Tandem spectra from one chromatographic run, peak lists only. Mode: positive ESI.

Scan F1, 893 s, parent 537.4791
m/z | интенсивность
255.135 | 1000
256.198 | 135
197.084 | 135
213.106 | 128
491.448 | 100
520.365 | 100
518.388 | 73
518.938 | 63
477.393 | 55
519.346 | 53
492.448 | 47
495.064 | 41

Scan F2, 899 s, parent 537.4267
m/z | интенсивность
255.122 | 1000
519.423 | 279
521.239 | 207
256.119 | 143
518.399 | 135
197.073 | 132
520.432 | 125
491.328 | 92
213.162 | 84
528.329 | 70
281.131 | 61
477.465 | 61
519.966 | 57
522.178 | 57
401.324 | 56
517.342 | 50
503.272 | 50
282.292 | 44
527.662 | 43
281.335 | 43
335.093 | 42
478.359 | 42
365.263 | 40
371.178 | 40

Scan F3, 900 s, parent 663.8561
m/z | интенсивность
607.346 | 1000
551.286 | 689
608.310 | 354
552.301 | 302
496.271 | 185
495.243 | 162
283.208 | 93
553.362 | 81
269.249 | 58
543.337 | 53
609.313 | 43
233.107 | 40

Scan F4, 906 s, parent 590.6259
m/z | интенсивность
323.311 | 1000
573.335 | 688
324.334 | 251
574.267 | 216
572.327 | 57

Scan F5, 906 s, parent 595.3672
m/z | интенсивность
313.176 | 1000
255.137 | 328
271.170 | 199
314.195 | 125
577.424 | 46

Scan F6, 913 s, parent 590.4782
m/z | интенсивность
323.290 | 1000
573.319 | 664
574.236 | 201
324.333 | 193
283.288 | 58
575.003 | 55
255.250 | 43
571.405 | 41

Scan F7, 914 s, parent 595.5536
m/z | интенсивность
313.176 | 1000
255.126 | 278
271.172 | 220
314.162 | 217
579.368 | 82
213.090 | 65
577.438 | 45
577.137 | 43

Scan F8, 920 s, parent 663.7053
m/z | интенсивность
607.326 | 1000
551.306 | 857
552.269 | 367
495.283 | 277
608.297 | 275
496.307 | 201
553.265 | 59

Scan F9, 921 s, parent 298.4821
m/z | интенсивность
281.008 | 1000
268.219 | 394
186.928 | 327
280.151 | 307
279.217 | 302
213.115 | 278
238.022 | 248
100.132 | 232
175.053 | 225
209.178 | 223
279.865 | 216
214.053 | 199
269.147 | 192
181.146 | 191
137.110 | 189
115.147 | 166
277.959 | 129
158.178 | 120
143.114 | 111
112.873 | 92
111.141 | 67

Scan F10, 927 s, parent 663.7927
m/z | интенсивность
607.327 | 1000
551.312 | 804
552.299 | 368
608.330 | 307
495.303 | 212
496.285 | 149
553.290 | 70

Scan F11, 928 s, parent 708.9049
m/z | интенсивность
663.403 | 1000
664.338 | 352
607.347 | 308
608.378 | 196

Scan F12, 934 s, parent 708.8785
m/z | интенсивность
663.384 | 1000
664.354 | 323
607.369 | 271
608.335 | 200

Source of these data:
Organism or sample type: Fungi
MS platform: amaZon X
Preparation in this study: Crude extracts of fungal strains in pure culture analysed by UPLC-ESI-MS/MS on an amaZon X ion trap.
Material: crude extract of pure fungal culture
Method: UPLC-ESI-MS/MS, amaZon X
Setting: root endosphere isolate
Study: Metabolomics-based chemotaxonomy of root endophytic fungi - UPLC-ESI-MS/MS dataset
